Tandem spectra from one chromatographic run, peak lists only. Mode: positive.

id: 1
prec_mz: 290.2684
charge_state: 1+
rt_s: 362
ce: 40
peak_mz: [56.050, 57.070, 58.065, 70.066, 71.086, 74.061, 88.076, 89.079, 106.086, 107.089, 118.087, 122.081, 228.228, 235.007, 242.248, 243.252, 272.255, 290.267]
abundance: [8, 9, 4, 4, 4, 6, 26, 2, 6, 3, 4, 4, 3, 4, 32, 4, 2, 100]

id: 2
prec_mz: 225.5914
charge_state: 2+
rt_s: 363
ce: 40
peak_mz: [91.055, 93.070, 101.009, 102.128, 113.008, 118.045, 121.065, 132.042, 145.051, 154.055, 154.556, 179.055, 197.065, 203.055, 212.610, 221.065, 233.064, 303.060]
abundance: [93, 59, 11, 18, 11, 16, 100, 13, 25, 37, 11, 29, 10, 10, 10, 25, 13, 10]

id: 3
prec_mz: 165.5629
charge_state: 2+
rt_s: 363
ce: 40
peak_mz: [69.034, 69.045, 93.070, 98.072, 99.029, 101.009, 111.066, 117.039, 118.044, 120.081, 121.065, 126.040, 135.050, 136.061, 138.077, 149.023, 157.035, 179.056]
abundance: [7, 6, 14, 8, 5, 7, 5, 16, 6, 100, 18, 7, 4, 5, 6, 7, 4, 11]

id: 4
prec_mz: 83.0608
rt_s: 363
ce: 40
peak_mz: [53.003, 55.055, 56.058, 62.024, 63.023, 71.030, 72.028]
abundance: [7, 100, 4, 28, 4, 66, 10]

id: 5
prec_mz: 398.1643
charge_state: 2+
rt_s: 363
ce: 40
peak_mz: [59.050, 85.029, 89.060, 105.070, 136.037, 147.101, 158.049, 158.551, 205.144, 212.907, 218.078, 278.110, 303.038, 344.217, 362.233, 382.217]
abundance: [31, 12, 100, 23, 14, 39, 47, 11, 15, 14, 52, 11, 13, 14, 21, 11]

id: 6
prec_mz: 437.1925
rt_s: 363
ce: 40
peak_mz: [86.096, 218.072, 220.108, 266.281, 303.108, 376.256, 437.192]
abundance: [2, 1, 1, 2, 1, 5, 100]

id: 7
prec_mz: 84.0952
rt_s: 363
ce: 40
peak_mz: [53.003, 56.050, 56.058, 63.023, 72.028]
abundance: [63, 27, 40, 55, 100]

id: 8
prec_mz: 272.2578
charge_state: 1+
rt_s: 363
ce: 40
peak_mz: [57.070, 58.066, 70.065, 86.060, 100.076, 118.085, 212.749, 254.247, 255.249, 272.257]
abundance: [14, 7, 5, 18, 22, 6, 5, 100, 12, 100]

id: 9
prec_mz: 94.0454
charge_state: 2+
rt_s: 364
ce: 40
peak_mz: [62.024, 62.525, 63.023, 71.030, 71.530, 72.028, 82.014, 100.025]
abundance: [55, 9, 7, 100, 18, 14, 10, 7]

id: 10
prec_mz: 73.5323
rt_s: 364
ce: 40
peak_mz: [54.135, 55.055, 56.050, 56.729, 57.034, 62.024, 62.525, 71.030, 71.530, 72.028]
abundance: [6, 20, 36, 6, 8, 30, 9, 100, 14, 11]

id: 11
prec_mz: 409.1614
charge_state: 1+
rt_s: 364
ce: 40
peak_mz: [213.011, 409.161]
abundance: [1, 100]

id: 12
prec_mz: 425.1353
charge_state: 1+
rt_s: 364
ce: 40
peak_mz: [85.029, 171.136, 213.204, 303.047, 326.206, 344.219, 345.222, 362.228, 363.231, 425.133]
abundance: [2, 1, 1, 1, 1, 3, 1, 6, 2, 100]

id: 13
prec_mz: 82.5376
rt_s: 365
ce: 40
peak_mz: [53.039, 55.055, 62.024, 71.030, 72.028]
abundance: [5, 100, 24, 70, 7]

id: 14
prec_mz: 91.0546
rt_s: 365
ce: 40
peak_mz: [65.039, 91.055]
abundance: [19, 100]

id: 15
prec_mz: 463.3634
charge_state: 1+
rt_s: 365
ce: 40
peak_mz: [88.112]
abundance: [100]

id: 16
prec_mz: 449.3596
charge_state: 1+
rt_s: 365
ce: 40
peak_mz: [74.096, 177.087, 184.072, 199.115, 225.196, 325.059, 449.360]
abundance: [2, 3, 2, 1, 3, 2, 100]

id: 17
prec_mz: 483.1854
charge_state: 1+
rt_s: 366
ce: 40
peak_mz: [101.008, 113.008, 119.086, 129.003, 131.018, 139.024, 143.019, 147.014, 153.003, 157.034, 169.034, 171.013, 215.040, 216.041, 233.051, 349.112, 350.115, 483.186]
abundance: [14, 10, 65, 18, 7, 7, 8, 10, 7, 11, 9, 13, 67, 8, 7, 100, 23, 24]

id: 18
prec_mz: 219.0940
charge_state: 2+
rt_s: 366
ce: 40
peak_mz: [91.054, 101.009, 105.070, 107.086, 125.052, 131.019, 133.047, 135.080, 152.057, 152.560, 161.062, 193.070, 208.623, 211.080, 217.073, 219.096, 235.081, 247.081]
abundance: [18, 13, 11, 92, 14, 12, 12, 100, 31, 9, 26, 47, 11, 17, 11, 35, 32, 12]

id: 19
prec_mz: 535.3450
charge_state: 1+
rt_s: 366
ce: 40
peak_mz: [73.047, 86.097, 159.191, 164.996, 184.074, 188.952, 215.939, 215.979, 299.059, 303.027, 303.102, 535.344]
abundance: [2, 2, 1, 1, 6, 1, 1, 2, 3, 2, 2, 100]

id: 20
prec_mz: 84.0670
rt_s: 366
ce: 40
peak_mz: [53.003, 55.054, 56.050, 56.058, 57.034, 72.028]
abundance: [76, 32, 52, 46, 56, 100]

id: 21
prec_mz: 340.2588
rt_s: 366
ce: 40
peak_mz: [59.050, 69.070, 79.055, 81.071, 89.060, 96.081, 113.108, 114.091, 187.088, 209.165, 226.193, 227.175, 241.095, 299.174, 320.249, 322.249, 323.251, 340.263]
abundance: [6, 19, 7, 9, 16, 37, 15, 41, 8, 42, 7, 16, 10, 30, 6, 60, 10, 100]

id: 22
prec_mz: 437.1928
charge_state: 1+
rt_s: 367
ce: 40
peak_mz: [303.120, 437.192]
abundance: [2, 100]

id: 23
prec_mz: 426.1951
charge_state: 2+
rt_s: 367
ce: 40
peak_mz: [69.034, 71.086, 85.029, 107.086, 119.086, 121.101, 135.080, 136.037, 139.112, 158.050, 158.551, 185.116, 203.127, 225.086, 225.588, 226.086, 292.122, 292.624]
abundance: [14, 14, 27, 9, 53, 12, 22, 25, 17, 87, 19, 20, 69, 100, 30, 11, 37, 17]

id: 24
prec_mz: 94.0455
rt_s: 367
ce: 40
peak_mz: [62.024, 63.023, 67.055, 71.030, 72.028, 80.035, 82.014]
abundance: [44, 5, 5, 100, 14, 4, 8]

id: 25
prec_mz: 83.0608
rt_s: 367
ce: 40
peak_mz: [53.003, 55.055, 56.058, 62.024, 71.030, 72.028]
abundance: [7, 100, 5, 13, 31, 4]

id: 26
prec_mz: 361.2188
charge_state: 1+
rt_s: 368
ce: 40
peak_mz: [107.083, 145.099, 217.187, 218.192, 232.207, 244.209, 256.263, 259.232, 300.289, 361.218]
abundance: [1, 1, 1, 1, 1, 1, 1, 1, 1, 100]

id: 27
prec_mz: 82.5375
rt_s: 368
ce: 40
peak_mz: [55.055, 62.024, 71.030]
abundance: [100, 9, 26]

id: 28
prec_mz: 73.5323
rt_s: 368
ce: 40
peak_mz: [55.019, 55.055, 56.050, 62.024, 71.030, 71.531]
abundance: [16, 57, 100, 16, 76, 14]

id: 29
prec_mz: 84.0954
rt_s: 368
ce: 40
peak_mz: [53.003, 53.998, 56.050, 56.058, 72.028]
abundance: [100, 18, 47, 55, 46]

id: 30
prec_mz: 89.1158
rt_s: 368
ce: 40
peak_mz: [72.045, 72.081, 73.048, 89.116]
abundance: [100, 9, 4, 49]

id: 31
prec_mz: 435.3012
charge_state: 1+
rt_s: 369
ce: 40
peak_mz: [303.084, 378.232, 380.250, 381.252, 398.262, 399.268, 416.270, 417.285, 435.305]
abundance: [1, 1, 5, 2, 2, 1, 1, 1, 100]

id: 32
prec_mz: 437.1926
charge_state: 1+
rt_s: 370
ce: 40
peak_mz: [303.119, 437.192]
abundance: [2, 100]

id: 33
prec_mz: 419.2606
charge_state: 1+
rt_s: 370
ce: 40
peak_mz: [177.088, 419.260]
abundance: [1, 100]

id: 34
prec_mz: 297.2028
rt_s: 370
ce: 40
peak_mz: [71.061, 81.070, 138.077, 165.088, 167.104, 177.088, 179.104, 181.119, 182.121, 239.163, 256.265, 297.203]
abundance: [4, 4, 11, 30, 65, 4, 5, 100, 6, 5, 7, 37]

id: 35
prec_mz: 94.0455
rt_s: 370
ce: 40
peak_mz: [62.024, 63.023, 67.055, 71.030, 72.028, 82.014]
abundance: [41, 4, 9, 100, 13, 7]

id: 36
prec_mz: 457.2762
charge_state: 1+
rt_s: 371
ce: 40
peak_mz: [89.059, 119.085, 126.909, 135.079, 161.127, 177.087, 213.938, 303.030, 303.099, 313.162, 368.902, 457.277]
abundance: [1, 5, 1, 1, 1, 1, 3, 2, 2, 1, 1, 100]

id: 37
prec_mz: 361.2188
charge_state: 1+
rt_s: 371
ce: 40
peak_mz: [300.289, 361.219]
abundance: [1, 100]

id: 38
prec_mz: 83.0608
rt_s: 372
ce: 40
peak_mz: [53.003, 55.055, 71.030]
abundance: [9, 100, 10]

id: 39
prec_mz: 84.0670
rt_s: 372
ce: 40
peak_mz: [53.003, 56.050, 56.058, 72.028]
abundance: [100, 47, 59, 50]

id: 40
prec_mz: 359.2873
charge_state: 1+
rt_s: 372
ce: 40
peak_mz: [55.055, 107.084, 119.085, 131.085, 133.101, 145.100, 146.105, 159.116, 163.142, 177.089, 203.172, 217.188, 231.204, 243.204, 245.155, 258.228, 341.276, 359.288]
abundance: [3, 4, 3, 3, 3, 5, 3, 4, 3, 5, 3, 6, 5, 7, 3, 4, 3, 100]

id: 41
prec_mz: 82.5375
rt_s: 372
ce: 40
peak_mz: [55.055, 62.024, 71.030]
abundance: [100, 5, 10]

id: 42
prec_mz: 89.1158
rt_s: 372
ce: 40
peak_mz: [72.045, 72.081, 89.116]
abundance: [100, 11, 59]

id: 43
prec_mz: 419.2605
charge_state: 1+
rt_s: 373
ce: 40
peak_mz: [356.351, 419.261]
abundance: [1, 100]

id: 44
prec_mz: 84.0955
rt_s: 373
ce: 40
peak_mz: [53.003, 55.055, 56.050, 56.058]
abundance: [100, 49, 28, 64]

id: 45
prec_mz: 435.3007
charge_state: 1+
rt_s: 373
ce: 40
peak_mz: [62.043, 119.086, 120.089, 380.251, 435.302]
abundance: [3, 32, 4, 3, 100]

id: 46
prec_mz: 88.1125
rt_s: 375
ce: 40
peak_mz: [55.055, 60.045, 70.066, 72.045, 88.112]
abundance: [1, 1, 3, 7, 100]

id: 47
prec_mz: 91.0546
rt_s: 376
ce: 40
peak_mz: [65.039, 73.047, 91.055]
abundance: [17, 1, 100]

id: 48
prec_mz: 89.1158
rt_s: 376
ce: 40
peak_mz: [72.045, 72.081, 73.048, 89.116]
abundance: [100, 13, 7, 66]

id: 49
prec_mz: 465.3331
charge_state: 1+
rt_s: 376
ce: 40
peak_mz: [71.086, 80.049, 96.922, 112.896, 184.073, 209.112]
abundance: [64, 75, 79, 96, 100, 76]

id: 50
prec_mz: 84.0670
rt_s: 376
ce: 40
peak_mz: [53.003, 53.998, 56.050, 56.058]
abundance: [100, 34, 63, 62]

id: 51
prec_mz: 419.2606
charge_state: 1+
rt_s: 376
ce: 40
peak_mz: [177.088, 419.261]
abundance: [1, 100]

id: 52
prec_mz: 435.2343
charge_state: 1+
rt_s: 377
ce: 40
peak_mz: [57.070, 86.097, 119.086, 124.999, 217.806, 435.239]
abundance: [2, 3, 8, 3, 3, 100]

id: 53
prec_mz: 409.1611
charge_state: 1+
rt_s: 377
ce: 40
peak_mz: [80.101, 80.948, 81.070, 84.081, 87.072, 114.893, 125.089, 191.088, 198.251, 207.941, 289.102, 409.160]
abundance: [1, 1, 1, 1, 1, 1, 1, 1, 1, 1, 1, 100]

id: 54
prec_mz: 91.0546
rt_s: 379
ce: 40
peak_mz: [65.011, 65.039, 73.047, 91.055]
abundance: [1, 18, 1, 100]

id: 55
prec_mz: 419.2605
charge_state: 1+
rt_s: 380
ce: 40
peak_mz: [418.395, 418.995, 419.261]
abundance: [1, 1, 100]

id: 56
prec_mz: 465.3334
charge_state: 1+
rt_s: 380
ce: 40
peak_mz: [80.050, 100.023, 112.896, 114.891, 184.073, 303.053, 306.273, 324.290]
abundance: [64, 22, 22, 26, 40, 97, 27, 100]

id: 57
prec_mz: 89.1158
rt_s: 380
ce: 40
peak_mz: [72.045, 72.081, 89.116]
abundance: [100, 11, 64]

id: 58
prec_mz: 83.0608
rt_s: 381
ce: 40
peak_mz: [53.003, 55.055]
abundance: [5, 100]

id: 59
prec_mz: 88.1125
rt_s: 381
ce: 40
peak_mz: [55.055, 60.045, 70.066, 72.045, 88.112]
abundance: [2, 1, 2, 7, 100]

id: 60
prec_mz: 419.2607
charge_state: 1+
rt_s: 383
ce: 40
peak_mz: [418.995, 419.261]
abundance: [1, 100]

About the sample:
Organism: Homo sapiens
Acquired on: Thermo Q Exactive HF-X Orbitrap
Sample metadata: material: gastric cancer cells; genotype: ESRP1 knockdown (shRNA); strain: SNU-668 Erastin-resistant; method: positive ion mode; sample source: siESRP1_6; chromatography: Reversed phase; ACQUITY UPLC HSS T3 (100 x 2.1 mm, 1.8 µm)
Dataset: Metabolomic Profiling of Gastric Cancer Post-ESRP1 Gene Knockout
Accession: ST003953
